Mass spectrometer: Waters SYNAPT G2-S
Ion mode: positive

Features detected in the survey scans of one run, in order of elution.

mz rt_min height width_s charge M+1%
762.225 0.17 8.3e2 10 - -
332.355 0.37 5.0e2 10 - -
803.245 0.41 5.4e2 13 - -
356.070 0.41 5.2e2 12 - -
528.515 0.43 5.2e2 14 - -
780.136 0.44 5.9e2 9 - -
801.245 0.46 1.4e3 19 - -
402.096 0.48 5.5e2 12 - -
707.127 0.51 1.1e3 17 - -
570.598 0.55 5.9e2 8 - -
429.085 0.57 9.1e2 4 - -
223.132 0.59 2.2e3 8 - -
253.049 0.59 1.9e3 5 - -
139.039 0.59 1.1e3 10 - -
401.217 0.59 7.3e2 15 - -
207.138 0.61 2.7e3 4 - -
218.118 0.61 2.0e3 5 - -
158.094 0.61 1.9e3 3 - -
365.031 0.61 1.9e3 4 - -
299.054 0.61 1.8e3 6 - -
200.107 0.61 1.5e3 6 - -
230.153 0.61 1.0e3 8 - -
289.179 0.61 8.6e2 5 - -
288.089 0.61 7.5e2 9 - -
212.106 0.63 1.7e3 3 - -
139.112 0.64 2.9e3 4 - -
148.075 0.64 2.8e3 5 - -
125.096 0.64 2.7e3 4 - -
107.085 0.64 2.5e3 5 - -
135.117 0.64 2.4e3 6 - -
137.132 0.64 2.2e3 6 - -
315.049 0.64 1.3e3 6 - -
137.023 0.64 1.2e3 10 - -
317.173 0.64 1.2e3 5 - -
206.154 0.64 9.1e2 5 - -
171.080 0.64 6.2e2 6 - -
103.054 0.64 5.8e2 5 - -
249.147 0.66 2.9e3 4 - -
204.102 0.66 2.3e3 5 - -
265.141 0.66 2.3e3 4 - -
252.159 0.66 2.1e3 6 - -
351.179 0.66 2.0e3 5 - -
177.054 0.66 1.9e3 4 - -
263.127 0.66 1.6e3 4 - -
179.118 0.66 1.4e3 8 - -
165.127 0.66 1.2e3 5 - -
177.164 0.66 1.1e3 7 - -
181.170 0.66 9.1e2 7 - -
266.139 0.66 8.8e2 5 - -
155.070 0.66 8.4e2 7 - -
220.134 0.66 8.0e2 7 - -
305.174 0.66 8.0e2 4 - -
119.048 0.66 6.2e2 6 - -
291.194 0.66 5.2e2 9 - -
299.091 0.68 2.7e3 7 - -
163.039 0.68 2.0e3 5 - -
228.102 0.68 1.9e3 6 - -
227.118 0.68 1.7e3 9 - -
193.169 0.68 1.6e3 5 - -
215.117 0.68 1.3e3 6 - -
153.127 0.68 9.9e2 4 - -
205.086 0.68 9.0e2 7 - -
294.243 0.68 8.6e2 6 - -
219.100 0.68 7.9e2 8 - -
307.151 0.68 7.7e2 7 - -
234.113 0.68 7.0e2 6 - -
147.044 0.68 5.8e2 6 - -
286.046 0.69 2.3e3 6 - -
197.059 0.69 1.7e3 9 - -
233.119 0.69 1.5e3 12 - -
169.064 0.69 1.2e3 8 - -
222.113 0.69 8.4e2 7 - -
225.159 0.71 2.8e3 8 - -
117.057 0.71 1.5e3 4 - -
197.165 0.73 1.7e3 4 - -
465.247 0.73 1.0e3 5 - -
295.188 0.73 9.7e2 7 - -
229.134 0.73 8.6e2 6 - -
196.096 0.75 2.9e3 9 - -
211.144 0.75 2.5e3 9 - -
242.056 0.75 2.1e3 8 - -
151.086 0.75 2.0e3 4 - -
214.087 0.75 6.0e2 6 - -
100.076 0.76 2.5e3 10 - -
195.148 0.76 2.1e3 5 - -
126.091 0.76 1.9e3 7 - -
222.110 0.76 1.2e3 10 - -
222.150 0.76 6.0e2 14 - -
207.113 0.78 2.9e3 5 - -
149.059 0.78 2.9e3 6 - -
126.055 0.78 2.8e3 5 - -
147.117 0.78 2.8e3 6 - -
149.071 0.78 2.8e3 4 - -
114.066 0.78 2.6e3 5 - -
150.091 0.78 2.6e3 7 - -
227.139 0.78 2.6e3 5 - -
235.169 0.78 2.6e3 4 - -
215.141 0.78 2.5e3 7 - -
221.153 0.78 2.4e3 8 - -
262.109 0.78 2.4e3 8 - -
128.062 0.78 2.3e3 4 - -
159.116 0.78 2.3e3 5 - -
206.081 0.78 2.3e3 5 - -
115.054 0.78 2.3e3 4 - -
249.148 0.78 2.3e3 4 - -
187.146 0.78 2.3e3 8 - -
277.105 0.78 2.3e3 8 - -
121.065 0.78 2.3e3 6 - -
229.122 0.78 2.3e3 8 - -
123.116 0.78 2.3e3 10 - -
131.086 0.78 2.3e3 7 - -
219.112 0.78 2.2e3 6 - -
193.122 0.78 2.2e3 5 - -
288.125 0.78 2.2e3 3 - -
217.158 0.78 2.2e3 5 - -
175.111 0.78 2.2e3 6 - -
224.092 0.78 2.1e3 23 - -
180.101 0.78 2.1e3 14 - -
194.117 0.78 2.1e3 9 - -
225.123 0.78 2.1e3 10 - -
165.127 0.78 2.1e3 7 - -
165.067 0.78 2.1e3 5 - -
141.069 0.78 2.1e3 4 - -
233.153 0.78 2.1e3 7 - -
210.112 0.78 2.0e3 9 - -
155.106 0.78 2.0e3 6 - -
163.075 0.78 2.0e3 7 - -
165.091 0.78 2.0e3 6 - -
203.143 0.78 2.0e3 8 - -
204.102 0.78 2.0e3 7 - -
161.132 0.78 2.0e3 7 - -
191.081 0.78 2.0e3 9 - -
199.145 0.78 1.9e3 7 - -
149.132 0.78 1.9e3 11 - -
205.158 0.78 1.9e3 8 - -
167.070 0.78 1.8e3 6 - -
194.081 0.78 1.8e3 8 - -
213.160 0.78 1.8e3 4 - -
201.127 0.78 1.8e3 6 - -
302.140 0.78 1.8e3 7 - -
109.065 0.78 1.8e3 7 - -
193.097 0.78 1.8e3 8 - -
138.091 0.78 1.7e3 11 - -
175.086 0.78 1.7e3 12 - -
254.138 0.78 1.7e3 7 - -
114.091 0.78 1.6e3 23 - -
241.155 0.78 1.6e3 7 - -
205.097 0.78 1.6e3 7 - -
173.095 0.78 1.5e3 8 - -
232.097 0.78 1.5e3 7 - -
177.091 0.78 1.5e3 10 - -
212.128 0.78 1.5e3 9 - -
125.059 0.78 1.5e3 5 - -
206.117 0.78 1.5e3 8 - -
178.122 0.78 1.5e3 9 - -
129.069 0.78 1.4e3 5 - -
169.097 0.78 1.4e3 29 - -
155.083 0.78 1.4e3 9 - -
261.148 0.78 1.4e3 7 - -
192.065 0.78 1.4e3 10 - -
309.135 0.78 1.4e3 7 - -
219.174 0.78 1.4e3 6 - -
194.154 0.78 1.3e3 9 - -
255.171 0.78 1.3e3 12 - -
117.070 0.78 1.3e3 4 - -
143.085 0.78 1.2e3 9 - -
179.070 0.78 1.2e3 16 - -
220.096 0.78 1.2e3 14 - -
187.112 0.78 1.2e3 4 - -
332.188 0.78 1.2e3 9 - -
277.154 0.78 1.1e3 9 - -
311.146 0.78 1.1e3 12 - -
216.138 0.80 2.8e3 6 - -
238.144 0.80 2.8e3 7 - -
189.127 0.80 2.8e3 6 - -
109.101 0.80 2.7e3 6 - -
217.122 0.80 2.6e3 6 - -
226.144 0.80 2.5e3 7 - -
309.179 0.80 2.5e3 6 - -
248.129 0.80 2.5e3 5 - -
207.137 0.80 2.4e3 6 - -
236.129 0.80 2.3e3 6 - -
310.200 0.80 2.3e3 5 - -
161.096 0.80 2.1e3 6 - -
120.080 0.80 2.0e3 7 - -
207.101 0.80 2.0e3 6 - -
276.125 0.80 2.0e3 8 - -
231.112 0.80 2.0e3 6 - -
241.142 0.80 2.0e3 6 - -
200.128 0.80 1.9e3 4 - -
247.132 0.80 1.9e3 6 - -
251.150 0.80 1.8e3 13 - -
192.102 0.80 1.8e3 18 - -
253.142 0.80 1.8e3 14 - -
189.091 0.80 1.7e3 4 - -
245.153 0.80 1.7e3 8 - -
123.080 0.80 1.6e3 15 - -
193.085 0.80 1.6e3 12 - -
254.175 0.80 1.6e3 9 - -
247.169 0.80 1.6e3 7 - -
